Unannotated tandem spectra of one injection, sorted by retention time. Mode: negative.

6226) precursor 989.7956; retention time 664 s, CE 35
117.968: 123; 126.890: 126; 134.920: 136; 174.049: 161; 209.835: 191; 290.748: 166; 358.769: 182; 377.372: 198; 533.131: 192; 728.890: 230; 741.047: 204; 944.783: 1000

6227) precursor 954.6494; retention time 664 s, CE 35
113.142: 55; 114.980: 59; 148.948: 66; 154.073: 69; 160.159: 77; 175.831: 87; 235.074: 74; 369.719: 90; 491.516: 80; 650.834: 101; 688.488: 120; 750.232: 107; 778.542: 472; 820.579: 213; 910.646: 1000; 930.265: 123

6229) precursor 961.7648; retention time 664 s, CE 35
107.891: 640; 139.050: 655; 156.927: 620; 163.823: 729; 170.143: 718; 194.812: 775; 276.197: 994; 322.198: 797; 355.707: 1000; 442.173: 852; 444.411: 990; 933.076: 977

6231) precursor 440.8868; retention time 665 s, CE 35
146.960: 252; 168.920: 51; 174.955: 1000; 269.020: 48; 276.768: 49; 304.913: 919; 327.124: 48; 352.663: 47

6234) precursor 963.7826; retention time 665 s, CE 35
105.084: 510; 361.347: 768; 363.333: 844; 439.736: 803; 653.435: 985; 715.534: 1000; 795.885: 924

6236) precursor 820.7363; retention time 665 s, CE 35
93.998: 384; 97.915: 550; 113.154: 545; 119.971: 591; 126.003: 544; 130.148: 634; 156.077: 736; 281.246: 1000; 320.698: 836; 394.081: 837; 442.954: 915; 464.327: 867; 670.982: 834; 688.429: 841

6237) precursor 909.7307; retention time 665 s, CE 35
119.122: 437; 152.866: 469; 156.895: 478; 178.910: 598; 512.371: 663; 531.848: 700; 570.258: 598; 682.409: 685; 766.763: 838; 821.582: 1000

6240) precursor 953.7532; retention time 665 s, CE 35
104.076: 466; 115.009: 504; 177.197: 811; 197.815: 749; 388.381: 876; 410.680: 894; 444.258: 994; 527.702: 1000

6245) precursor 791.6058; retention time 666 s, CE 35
86.969: 31; 115.840: 50; 125.861: 37; 140.951: 46; 146.960: 55; 221.183: 48; 333.256: 65; 362.222: 60; 368.179: 58; 444.294: 60; 515.448: 65; 627.519: 222; 655.550: 1000; 671.973: 55; 699.556: 136; 745.397: 68; 745.599: 604

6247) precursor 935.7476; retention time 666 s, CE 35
100.080: 423; 106.074: 458; 178.024: 736; 188.183: 655; 494.738: 917; 599.570: 821; 601.236: 833; 708.834: 1000

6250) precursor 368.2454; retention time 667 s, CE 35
69.101: 240; 89.105: 229; 95.057: 270; 224.076: 715; 273.190: 246; 296.097: 789; 324.092: 1000

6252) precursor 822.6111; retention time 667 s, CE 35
89.873: 384; 95.129: 444; 101.925: 449; 131.960: 555; 194.787: 723; 224.988: 708; 285.902: 883; 341.342: 820; 353.871: 834; 355.774: 1000; 412.435: 814; 412.467: 882; 795.254: 819

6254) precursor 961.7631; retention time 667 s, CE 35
106.083: 555; 111.018: 528; 116.995: 514; 139.171: 757; 153.855: 750; 180.221: 803; 185.836: 704; 225.776: 771; 290.172: 920; 335.931: 842; 398.046: 793; 436.273: 1000; 677.659: 860; 711.853: 989

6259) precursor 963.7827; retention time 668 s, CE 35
120.125: 401; 141.996: 472; 142.923: 446; 230.240: 592; 238.821: 676; 301.678: 661; 326.368: 820; 429.703: 746; 457.123: 657; 480.776: 723; 505.774: 696; 582.094: 749; 642.895: 718; 794.559: 977; 796.558: 1000

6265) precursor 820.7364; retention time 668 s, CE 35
104.120: 411; 117.858: 505; 163.860: 637; 170.909: 619; 180.105: 709; 204.066: 666; 402.372: 908; 431.026: 721; 592.797: 1000; 675.786: 775

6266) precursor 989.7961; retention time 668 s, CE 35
115.921: 140; 122.045: 163; 256.082: 226; 848.145: 246; 944.783: 1000

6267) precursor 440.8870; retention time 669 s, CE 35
82.008: 42; 146.960: 292; 174.955: 1000; 304.913: 803; 358.655: 52; 383.460: 48

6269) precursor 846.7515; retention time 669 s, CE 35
92.045: 223; 100.926: 260; 110.922: 251; 118.947: 305; 127.060: 353; 127.886: 282; 279.232: 701; 281.248: 1000; 291.743: 400; 318.934: 433; 501.682: 483; 566.215: 438

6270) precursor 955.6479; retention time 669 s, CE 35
139.915: 46; 243.995: 45; 285.163: 53; 295.072: 53; 310.664: 49; 421.741: 55; 687.485: 60; 777.544: 445; 789.530: 49; 819.581: 243; 882.285: 56; 891.625: 79; 909.647: 1000

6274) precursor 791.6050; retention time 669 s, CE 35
106.122: 37; 138.183: 50; 149.940: 50; 157.902: 57; 176.094: 62; 198.154: 73; 216.046: 79; 297.897: 80; 335.977: 61; 377.023: 65; 556.130: 77; 561.969: 69; 627.518: 317; 655.550: 1000; 699.559: 81; 745.397: 99; 745.601: 584

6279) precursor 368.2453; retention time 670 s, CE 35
67.936: 211; 156.039: 240; 224.077: 632; 273.863: 232; 296.097: 429; 296.264: 270; 324.092: 1000; 333.021: 244

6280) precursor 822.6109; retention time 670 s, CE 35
106.035: 501; 317.045: 999; 348.693: 774; 506.964: 1000; 547.969: 865; 572.654: 879; 631.844: 870; 729.307: 834

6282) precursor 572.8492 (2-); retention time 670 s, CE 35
130.127: 148; 147.296: 217; 147.305: 365; 147.314: 707; 147.324: 278; 147.333: 209; 164.926: 434; 173.400: 382; 173.410: 1000; 174.955: 581; 203.602: 175; 218.268: 176; 232.913: 307; 234.630: 219; 242.942: 256; 300.901: 492; 368.888: 755; 489.091: 225; 526.337: 244; 554.422: 209; 615.719: 267; 1042.042: 194

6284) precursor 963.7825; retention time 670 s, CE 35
108.956: 693; 126.066: 681; 132.121: 619; 141.178: 681; 151.982: 681; 153.936: 839; 155.834: 740; 157.086: 660; 171.867: 701; 174.045: 736; 308.046: 937; 432.095: 823; 491.761: 901; 496.261: 995; 534.462: 918; 883.148: 1000

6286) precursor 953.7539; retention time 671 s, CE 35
303.363: 31; 408.897: 31; 575.249: 31; 776.547: 306; 801.571: 96; 890.636: 45; 908.541: 39; 908.643: 1000

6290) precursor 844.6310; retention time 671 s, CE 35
95.002: 393; 98.891: 358; 138.094: 662; 330.319: 718; 355.734: 759; 355.834: 793; 366.732: 771; 447.283: 851; 505.773: 819; 548.155: 768; 679.453: 1000

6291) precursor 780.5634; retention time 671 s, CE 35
109.123: 411; 138.094: 541; 194.022: 625; 207.213: 654; 304.912: 1000; 313.752: 929; 568.566: 701; 578.545: 833; 619.560: 740; 775.662: 886

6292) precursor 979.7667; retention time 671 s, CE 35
142.163: 90; 177.998: 141; 184.180: 116; 200.881: 108; 245.310: 117; 365.323: 115; 370.827: 113; 537.982: 133; 626.312: 142; 802.574: 177; 904.623: 132; 934.667: 1000; 968.374: 144

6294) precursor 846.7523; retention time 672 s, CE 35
89.015: 160; 96.862: 187; 99.934: 175; 102.118: 201; 103.007: 217; 115.076: 228; 160.834: 254; 161.800: 249; 161.901: 301; 279.231: 1000

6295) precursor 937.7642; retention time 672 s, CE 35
112.864: 30; 204.772: 36; 442.156: 48; 615.317: 45; 674.089: 47; 685.117: 46; 743.490: 52; 759.524: 136; 875.582: 49; 891.620: 1000; 932.903: 52

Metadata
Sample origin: Homo sapiens
Mass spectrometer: Obitrap ID-X Tribrid
Study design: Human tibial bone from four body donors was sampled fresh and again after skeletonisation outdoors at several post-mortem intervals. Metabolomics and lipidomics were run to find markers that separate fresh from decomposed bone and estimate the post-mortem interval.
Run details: material: tibial bone; decomposition stage: Fresh; clinical group: deceased body donor; method: HILIC, negative ESI, metabolomics; time: 2-10 days (fresh, pre-placement)
Data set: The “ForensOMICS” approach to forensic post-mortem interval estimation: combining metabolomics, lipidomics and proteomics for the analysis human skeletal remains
